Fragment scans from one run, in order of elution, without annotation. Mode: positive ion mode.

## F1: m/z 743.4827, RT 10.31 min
64.9782  3
90.9743  7
158.9616  15
190.9337  3
200.9488  100
216.9190  28
218.9191  13
226.9482  32
336.9223  43
337.9274  3
342.8643  4
378.9106  7
402.8190  5
404.9053  10
430.9081  4
472.8906  6
709.4661  3
741.4169  3
741.4852  4
743.4817  76

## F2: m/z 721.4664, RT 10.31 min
90.9735  3
158.9615  11
174.9464  8
184.8838  3
200.9495  12
216.9176  17
218.9153  4
226.9472  33
242.9351  6
284.9113  3
310.9217  8
320.8565  2
336.9226  3
352.8949  6
378.9097  10
420.8749  3
446.9044  3
685.4253  5
707.6865  3
718.4669  3
719.4517  7
719.7830  7
721.4655  100

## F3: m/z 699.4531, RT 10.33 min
90.9754  4
158.9615  20
190.9184  4
200.9478  24
216.9212  7
218.9167  4
226.9475  100
232.9078  2
234.9051  3
294.9357  8
310.9267  4
311.2826  3
362.9166  19
394.8723  2
430.9047  6
436.8672  2
696.4365  4
699.4512  68

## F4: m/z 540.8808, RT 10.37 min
64.9773  10
90.9751  4
158.9592  9
200.9484  100
216.9222  5
226.9462  9
256.2610  7
257.2651  5
282.2746  3
283.2600  4
284.2650  3
284.2888  8
302.3008  4
311.2908  19
312.2983  3
336.9241  6

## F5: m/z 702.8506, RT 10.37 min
90.9759  4
158.9612  25
200.9504  13
216.9186  4
226.9477  100
227.9493  3
294.9342  8
336.9177  3
362.9219  13
430.9057  5
504.8441  2
699.4596  10
699.9559  7
700.4591  8
700.9710  6

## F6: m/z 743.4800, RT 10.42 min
90.9749  1
158.9619  4
200.9485  23
208.8831  1
216.9200  8
218.9159  3
226.9470  6
307.2563  1
308.2631  1
326.8985  1
334.8254  1
336.9227  10
337.9262  1
344.8669  1
352.8932  1
400.8184  1
402.8144  1
404.9056  3
412.8459  1
420.8768  1
472.8997  2
603.3632  22
603.8615  15
604.3667  5
604.8672  2
605.3724  1
740.4697  1
743.4795  100

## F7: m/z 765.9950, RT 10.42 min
90.9750  5
158.9612  23
200.9486  13
216.9162  6
218.9165  20
226.9483  100
227.9500  6
228.9503  3
294.9330  8
336.9267  4
354.8919  9
362.9186  15
422.8761  5
430.9135  11
625.3719  23
625.8754  9
626.3834  2
626.8751  3
699.4573  14
699.9530  5
700.4621  3
734.4784  15
734.9783  9
762.7181  3
763.5302  2
764.1440  7
764.4742  7
765.9940  84

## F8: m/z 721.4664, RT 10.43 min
80.9451  1
90.9758  1
144.0771  1
158.9627  3
174.9523  1
200.9507  3
216.9188  4
226.9483  7
242.9349  1
252.8722  1
284.9022  1
307.2618  1
310.9241  1
352.8896  1
378.8997  1
420.8776  1
446.9045  1
581.3522  18
581.8494  12
582.3542  4
582.8571  2
583.3550  1
685.4261  2
696.4435  1
707.6945  1
719.4686  1
719.7734  1
721.4666  100

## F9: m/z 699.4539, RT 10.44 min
90.9749  3
158.9617  7
174.9527  1
190.9206  1
200.9491  2
216.9206  1
218.9151  1
226.9481  27
228.9388  1
326.9008  1
352.8989  1
362.9204  3
430.9030  2
559.3384  22
559.8381  15
560.3402  7
560.8428  1
697.1224  1
697.4380  1
699.4520  100

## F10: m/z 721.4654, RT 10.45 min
90.9762  3
158.9616  10
174.9518  4
190.9191  2
200.9486  13
216.9187  12
218.9172  5
226.9475  27
242.9326  3
243.9371  3
252.8728  2
284.9009  2
307.2559  2
310.9255  4
336.9219  3
344.8706  2
362.9274  3
378.8229  2
378.9069  4
581.3513  13
581.8502  20
582.3499  8
582.8624  3
655.4313  3
685.4315  3
718.7016  4
719.7823  2
721.4677  100

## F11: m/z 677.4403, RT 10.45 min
90.9749  1
158.9618  1
200.9496  22
201.9585  1
208.8855  1
216.9195  4
218.9153  1
226.9480  4
268.9382  1
308.2607  1
336.9221  4
404.9129  1
537.3220  22
537.8239  13
538.3294  5
538.8293  2
675.4119  1
675.4622  1
677.4412  100

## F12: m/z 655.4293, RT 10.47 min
80.9469  1
90.9753  3
158.9605  8
184.8888  1
200.9489  5
216.9203  6
218.9168  2
226.9488  10
248.8813  1
312.8214  1
320.8620  1
515.3103  26
515.8118  13
516.3179  4
516.8262  1
652.3969  1
655.4283  100

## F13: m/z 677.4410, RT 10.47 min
90.9770  2
148.9339  2
158.9622  6
200.9499  52
216.9194  11
218.9182  3
226.9473  10
268.9330  6
336.9229  14
342.8488  2
394.8822  2
404.9090  3
537.3226  18
537.8234  15
538.3278  8
655.0729  2
675.4150  2
677.4409  100

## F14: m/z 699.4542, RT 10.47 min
90.9743  14
158.9618  43
190.9193  4
198.8579  3
200.9487  9
216.9194  6
218.9168  8
226.9477  100
227.9496  7
294.9365  8
326.8908  3
336.9207  5
362.9189  20
420.8772  5
430.9062  7
504.8546  3
559.3356  13
559.8339  11
696.4333  4
696.6826  4
696.9203  4
697.4207  4
697.4595  6
699.4519  72

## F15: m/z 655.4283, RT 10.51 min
80.9475  8
90.9762  18
158.9599  17
184.8857  6
200.9477  24
216.9201  40
218.9173  5
226.9472  48
227.9475  5
284.9005  5
311.2908  5
515.3096  30
515.8155  10
655.4296  100

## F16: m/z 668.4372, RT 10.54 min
90.9760  11
158.9615  48
190.9195  11
192.9150  4
200.9495  64
216.9185  13
218.9152  9
226.9491  88
227.9481  3
258.9059  6
294.9367  4
311.2884  7
312.2933  3
326.8937  10
336.9232  8
362.9170  4
394.8738  6
430.9051  3
665.4215  5
666.7640  6
668.4365  100

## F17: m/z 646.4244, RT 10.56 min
90.9757  9
158.9622  12
174.9514  7
200.9519  11
216.9214  19
218.9155  5
226.9491  22
643.4135  4
643.9302  4
646.4238  100

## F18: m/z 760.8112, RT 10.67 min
64.9775  2
80.9479  3
90.9755  9
158.9627  20
159.9668  3
200.9489  7
216.9193  45
218.9164  16
226.9485  100
227.9543  4
228.9541  3
284.9039  3
286.9007  3
294.9321  8
326.8992  2
336.9190  4
352.8931  26
353.8941  3
354.8897  8
362.9218  13
420.8818  17
422.8786  9
430.9086  5
488.8688  4
541.3693  2
558.8431  2
757.5184  6
760.8218  3

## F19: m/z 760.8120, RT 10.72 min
80.9476  3
90.9761  6
158.9619  22
200.9483  9
216.9202  44
218.9167  16
226.9478  100
227.9504  2
284.9063  4
294.9355  6
352.8925  20
354.8876  5
362.9230  10
420.8789  17
422.8788  6
488.8582  2
715.8053  2
757.5066  8
758.0014  7
758.4874  5
758.9958  3

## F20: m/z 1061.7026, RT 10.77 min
90.9759  7
158.9619  36
200.9502  12
216.9188  20
226.9486  100
310.9274  5
336.9179  8
352.8967  9
362.9214  12
378.9107  5
404.9046  5
420.8791  22
430.9059  13
446.8894  8
448.7983  5
488.8698  12
498.8967  5
520.8245  7
530.8477  7
582.8761  6
588.8070  5
598.8505  5
650.8590  8
656.7972  6
682.7854  5
692.8240  5
734.8032  5
1061.6992  32

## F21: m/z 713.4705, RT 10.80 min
90.9738  4
158.9611  13
200.9481  12
206.8908  3
216.9185  12
218.9182  5
226.9476  21
252.8750  3
310.9225  3
336.9201  3
352.8929  3
378.9077  3
452.8556  2
678.4466  7
710.4650  3
711.1098  2
711.8078  3
713.4713  100

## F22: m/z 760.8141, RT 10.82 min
90.9763  9
158.9623  18
200.9559  4
216.9204  48
218.9179  15
226.9489  100
227.9528  4
284.9075  6
286.9020  3
294.9384  5
336.9224  2
352.8937  17
353.8982  3
354.8878  9
362.9207  6
420.8806  20
422.8771  4
430.9079  7
691.4648  2
757.5256  4
757.9987  3
758.4800  2

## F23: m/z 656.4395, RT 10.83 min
80.9466  6
90.9757  9
158.9614  26
200.9495  20
216.9197  31
218.9170  6
226.9476  53
250.8783  3
252.8718  5
654.4031  3
656.4386  100

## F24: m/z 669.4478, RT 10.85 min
80.9494  2
90.9762  8
158.9623  26
190.9202  3
192.9147  2
200.9500  22
206.8947  2
216.9202  5
226.9490  34
227.9514  2
311.2904  17
312.2939  5
326.8969  5
332.8434  2
665.9462  2
666.6270  4
667.4344  3
667.6353  5
669.4478  100

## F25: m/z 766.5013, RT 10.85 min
90.9736  10
158.9619  25
200.9509  8
216.9193  13
218.9173  10
226.9492  100
294.9325  6
352.8954  2
354.8943  8
362.9208  22
420.8849  3
430.9084  9
498.8904  3
625.3745  12
625.8688  4
626.3826  3
731.4779  4
731.9826  3
763.4927  2
764.1654  4
764.5010  7
764.8264  3
766.5012  36

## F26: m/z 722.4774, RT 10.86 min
90.9767  4
158.9617  31
174.9500  7
200.9488  16
216.9194  28
218.9168  3
226.9486  34
243.9361  5
310.9204  6
352.8916  7
386.8524  3
581.3573  19
581.8557  16
582.3530  4
582.8749  3
685.4278  24
686.4542  4
687.4573  6
687.9631  7
691.4667  8
691.9474  4
719.4448  3
720.1339  8
720.4545  9
720.7968  10
722.4766  100

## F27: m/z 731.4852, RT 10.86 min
90.9778  8
158.9631  28
200.9497  12
216.9194  17
218.9158  7
226.9480  100
294.9417  8
310.9273  5
326.8941  8
334.8462  5
362.9153  5
635.7264  4
669.4437  7
687.4377  7
700.4773  9
700.9576  14
701.4695  5
705.8148  7
727.9870  8
728.4776  4
729.4360  5
731.4797  19

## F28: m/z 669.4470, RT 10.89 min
90.9765  21
158.9616  46
192.9175  6
200.9513  54
216.9212  20
218.9192  6
226.9483  100
227.9507  4
258.9128  4
294.9320  8
311.2910  37
312.2926  9
326.8901  6
336.9260  8
384.8512  4
394.8889  8
538.3267  5
665.9448  15
666.4494  7
666.6420  17
666.9542  6
667.3998  9
667.7888  4
669.4429  88

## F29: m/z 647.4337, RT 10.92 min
64.9770  5
90.9772  17
120.9878  5
158.9597  23
174.9491  6
184.8881  6
200.9497  11
216.9213  22
218.9167  5
226.9470  32
647.4340  100

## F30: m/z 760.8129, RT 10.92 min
90.9753  6
158.9627  21
200.9515  7
216.9204  46
218.9175  16
226.9488  100
227.9542  7
284.9054  8
294.9418  3
352.8934  19
354.8934  8
362.9238  12
404.9019  2
420.8793  16
422.8763  6
430.9046  5
488.8689  3
556.8508  2
735.1455  3
757.5286  4
758.5048  3

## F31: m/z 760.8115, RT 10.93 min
90.9759  8
158.9621  19
200.9495  7
216.9200  44
217.9234  2
218.9190  11
226.9490  100
227.9505  7
284.9068  4
294.9360  9
336.9176  3
352.8941  18
354.8927  8
362.9199  14
420.8775  13
422.8725  4
430.9150  4
488.8682  3
757.5291  3
758.5485  3

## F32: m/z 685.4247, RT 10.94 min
90.9777  1
158.9615  3
200.9508  1
216.9196  7
218.9174  2
226.9497  6
284.9086  1
352.8904  1
682.4448  1
682.9583  1
685.4272  100

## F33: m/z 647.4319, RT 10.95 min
90.9758  7
158.9633  12
174.9507  7
200.9500  25
216.9200  24
218.9149  5
226.9504  20
497.3378  6
647.4324  100

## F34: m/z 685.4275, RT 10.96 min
158.9630  1
216.9203  2
218.9170  1
226.9486  1
685.4276  100

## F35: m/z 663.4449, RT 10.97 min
158.9632  7
200.9485  8
216.9224  2
226.9490  16
311.2912  7
383.1368  5
439.2006  30
440.2009  11
495.2598  100
496.2641  35
497.2668  4
551.3229  69
552.3266  23
553.3296  3
607.3815  40
608.3903  14
609.3917  5

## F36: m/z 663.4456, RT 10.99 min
90.9757  4
158.9625  17
184.8900  3
200.9518  16
216.9208  8
226.9501  36
311.2903  10
336.9239  4
362.9216  2
383.1359  7
439.1990  34
440.2010  6
441.2043  2
495.2633  100
496.2664  33
497.2669  5
551.3218  52
552.3244  23
553.3217  6
607.3857  34
608.3844  23
663.4397  27

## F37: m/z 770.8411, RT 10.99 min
90.9768  2
158.9615  22
200.9494  4
216.9190  3
226.9489  100
227.9526  4
294.9366  7
362.9240  20
430.9074  13

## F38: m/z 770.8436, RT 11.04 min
90.9760  3
158.9615  18
200.9499  3
216.9236  4
226.9490  100
227.9541  5
294.9360  9
362.9222  27
430.9109  10

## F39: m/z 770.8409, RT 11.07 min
90.9755  6
158.9621  21
200.9513  6
216.9207  4
218.9161  2
226.9494  100
227.9512  3
294.9369  5
362.9218  19
430.9102  12
767.5111  5
768.0108  3

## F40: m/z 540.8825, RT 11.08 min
64.9777  6
90.9756  4
158.9618  6
200.9500  100
226.9467  4
256.2614  14
257.2652  3
270.9744  3
282.2744  6
283.2622  5
284.2865  5
311.2912  9
336.9258  6

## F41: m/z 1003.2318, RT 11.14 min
90.9754  15
158.9624  29
200.9514  20
216.9188  18
218.9190  5
226.9499  100
294.9407  4
336.9271  15
352.8930  10
354.8953  4
362.9207  21
394.8788  4
400.8219  4
404.9063  6
410.8501  4
420.8835  11
422.8788  9
430.9044  18
462.8773  8
472.8997  4
494.8212  4
498.8893  12
540.8879  5
566.8879  5
598.8359  6
668.8104  4
1003.2321  21

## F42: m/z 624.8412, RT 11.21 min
90.9761  11
158.9624  30
200.9505  6
216.9210  42
218.9187  9
226.9498  55
227.9546  3
284.9093  3
352.8910  4
415.9652  2
420.8762  3
455.9847  2
475.9945  2
477.9871  6
540.0015  12
541.0021  2
558.0115  3
621.4038  3
622.0233  100
622.4253  2
623.0247  19

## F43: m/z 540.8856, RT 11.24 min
64.9764  9
90.9776  6
135.0066  4
158.9617  7
200.9502  100
216.9206  4
226.9486  8
256.2629  19
257.2646  5
282.2731  5
283.2595  10
284.2628  5
284.2894  8
311.2930  13
336.9236  7

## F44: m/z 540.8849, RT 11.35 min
64.9764  5
80.9470  3
90.9792  3
158.9631  5
200.9502  100
201.9521  3
218.9151  5
226.9494  6
256.2618  10
282.2797  7
283.2603  7
284.2940  4
311.2939  7
538.3352  2

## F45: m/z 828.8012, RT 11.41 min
90.9781  3
158.9622  27
200.9522  5
216.9216  43
218.9171  12
226.9493  100
227.9527  5
284.9064  2
286.9060  3
294.9378  10
310.9293  3
336.9207  5
352.8938  32
354.8901  11
362.9241  21
420.8823  29
422.8780  11
430.9095  13
472.8929  4
488.8692  14
490.8712  5
556.8557  3
559.5138  9
803.8367  2
825.5724  3
826.5630  5
826.8596  3
827.0707  5

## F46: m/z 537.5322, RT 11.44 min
200.9516  7
281.2932  16
282.2779  100
283.2816  23
284.2856  3
299.3042  17
300.3079  4
537.5333  2

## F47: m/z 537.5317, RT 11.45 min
200.9506  9
281.2944  17
282.2774  100
283.2814  23
284.2845  2
299.3041  21
300.3060  4
311.2925  2
537.5303  2

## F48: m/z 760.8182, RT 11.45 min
80.9474  4
90.9761  9
101.0670  3
158.9625  22
200.9509  6
216.9209  41
218.9190  11
226.9501  100
227.9541  4
286.8999  3
294.9381  5
336.9298  3
352.8949  18
354.8878  4
362.9234  16
412.8654  2
420.8821  14
422.8789  6
430.9192  3
488.8719  2
556.8472  2
559.5165  10
560.5094  3
757.5378  2
758.5425  2
759.0106  2

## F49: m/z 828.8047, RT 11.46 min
90.9765  10
158.9623  22
200.9500  7
216.9213  48
218.9207  14
226.9497  100
227.9557  5
284.9066  7
294.9374  12
336.9250  3
352.8964  36
354.8926  15
362.9223  23
420.8818  34
421.8849  3
422.8790  12
430.9103  10
472.8990  2
488.8660  8
490.8683  3
498.8943  4
556.8589  8
558.8468  3
559.5049  10
560.5057  2
826.5679  4
827.0750  10
827.1968  3

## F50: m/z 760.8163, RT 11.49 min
90.9763  6
101.0696  2
158.9624  20
200.9522  9
216.9213  42
218.9183  15
226.9504  100
227.9543  4
284.9065  3
294.9358  8
336.9184  4
352.8960  19
354.8904  6
362.9196  11
420.8811  12
422.8757  7
430.9087  6
488.8699  4
559.5075  3
758.5173  2

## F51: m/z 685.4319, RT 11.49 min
90.9749  5
158.9637  16
190.9227  3
200.9498  11
208.8890  4
216.9220  34
218.9173  15
226.9503  37
243.9456  3
294.9307  3
336.9246  4
342.8633  2
344.8660  4
352.8958  6
420.8845  3
472.9008  4
683.4826  3
685.4307  100

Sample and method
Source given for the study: Marine Sediment
Acquired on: impact
Extract: 50% methanol
Material: marine reef sediment
Method: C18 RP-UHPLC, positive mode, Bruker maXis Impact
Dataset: SEED Sediment Samples Dec 2018
